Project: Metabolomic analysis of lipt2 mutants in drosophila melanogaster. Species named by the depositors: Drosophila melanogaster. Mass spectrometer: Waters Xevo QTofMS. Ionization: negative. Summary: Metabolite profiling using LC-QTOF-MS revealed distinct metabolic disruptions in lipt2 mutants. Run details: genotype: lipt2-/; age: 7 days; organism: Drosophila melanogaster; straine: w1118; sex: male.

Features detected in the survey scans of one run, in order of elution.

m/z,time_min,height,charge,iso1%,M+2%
293.176,14.64,5.6e2,-,-,-
329.153,14.64,3.1e2,1,18,36
240.066,14.65,3.7e1,-,-,-
309.168,14.66,7.5e1,-,-,-
345.148,14.66,3.1e1,-,-,-
193.088,14.67,2.0e2,1,9,-
501.069,14.67,1.4e2,-,-,-
412.966,14.67,1.0e2,-,-,-
403.193,14.67,6.5e1,-,-,-
368.977,14.67,6.2e1,-,-,-
503.062,14.67,5.6e1,-,-,-
511.097,14.69,5.4e1,-,-,-
228.161,14.69,3.2e1,-,-,-
326.198,14.70,3.0e2,-,-,-
112.986,14.70,5.5e1,-,-,-
182.987,14.70,3.6e1,-,-,-
217.046,14.71,6.8e1,-,-,-
324.184,14.71,5.7e1,-,-,-
213.150,14.72,3.1e2,-,-,-
449.149,14.72,3.0e2,1,22,-
565.080,14.72,1.4e2,1,18,32
575.113,14.72,5.9e1,-,-,-
343.237,14.72,4.2e1,-,-,-
629.089,14.73,4.5e1,-,-,-
214.149,14.73,4.2e1,-,-,-
437.297,14.73,3.7e1,-,-,-
365.206,14.74,1.2e2,-,-,-
89.023,14.74,4.0e1,-,-,-
462.962,14.76,4.9e1,-,-,-
328.212,14.78,2.4e3,-,-,-
428.134,14.78,6.5e1,-,-,-
282.209,14.79,7.5e1,-,-,-
287.212,14.79,4.1e1,-,-,-
215.163,14.80,6.0e1,-,-,-
473.218,14.81,8.8e2,1,29,-
449.174,14.81,2.1e2,1,24,32
243.197,14.81,6.4e1,-,-,-
459.201,14.83,5.8e2,-,-,-
286.202,14.83,1.1e2,-,-,-
420.290,14.83,7.5e1,1,21,36
219.045,14.83,3.6e1,-,-,-
202.098,14.83,3.3e1,-,-,-
354.229,14.84,3.3e2,-,-,-
249.147,14.84,1.7e2,-,-,-
342.229,14.84,4.8e1,-,-,-
313.239,14.85,5.8e1,-,-,-
311.224,14.85,5.2e1,-,-,-
421.154,14.86,1.4e3,1,24,39
431.185,14.86,5.6e2,-,-,-
445.199,14.86,5.2e2,-,-,-
285.206,14.87,3.3e1,-,-,-
269.210,14.88,8.6e1,-,-,-
313.079,14.90,6.4e1,-,-,-
266.151,14.90,4.3e1,-,-,-
356.245,14.92,2.3e2,-,-,-
171.138,14.93,3.4e2,1,13,-
315.253,14.93,1.9e2,-,-,-
220.083,14.93,7.5e1,-,-,-
202.094,14.93,4.1e1,-,-,-
135.892,14.93,3.1e1,-,-,-
351.229,14.94,1.6e2,1,22,-
420.288,14.94,8.5e1,-,-,-
417.228,14.95,1.1e2,-,-,-
309.172,14.95,1.1e2,-,-,-
518.252,14.95,6.9e1,-,-,-
200.098,14.95,5.3e1,-,-,-
277.184,14.95,4.1e1,-,-,-
132.945,14.95,3.5e1,-,-,-
569.271,14.97,3.3e2,-,-,-
271.225,14.97,5.3e1,-,-,-
197.152,14.98,1.7e2,-,-,-
295.227,14.98,1.3e2,-,-,-
357.267,14.98,9.2e1,-,-,-
494.246,14.98,9.1e1,-,-,-
200.856,14.98,7.0e1,-,-,-
462.297,14.98,6.6e1,-,-,-
437.106,14.98,5.9e1,1,35,-
112.986,14.98,5.6e1,-,-,-
185.155,14.98,4.4e1,-,-,-
243.197,14.98,4.1e1,-,-,-
233.158,14.99,7.9e1,-,-,-
230.868,14.99,5.6e1,-,-,-
185.153,14.99,5.3e1,-,-,-
393.240,14.99,5.2e1,-,-,-
595.286,15.00,3.5e2,-,-,-
408.274,15.00,2.2e2,-,-,-
299.235,15.00,6.2e1,-,-,-
335.209,15.01,1.8e2,-,-,-
520.267,15.01,1.7e2,1,28,-
325.182,15.01,6.6e1,1,36,-
503.370,15.01,3.9e1,-,-,-
507.271,15.01,3.4e1,-,-,-
269.209,15.02,7.0e1,-,-,-
291.198,15.02,4.5e1,-,-,-
529.305,15.02,3.4e1,-,-,-
221.153,15.04,7.6e1,-,-,-
686.477,15.04,5.1e1,1,49,-
373.262,15.05,1.3e3,1,21,35
383.290,15.05,1.2e3,1,26,-
397.306,15.05,9.8e2,1,23,-
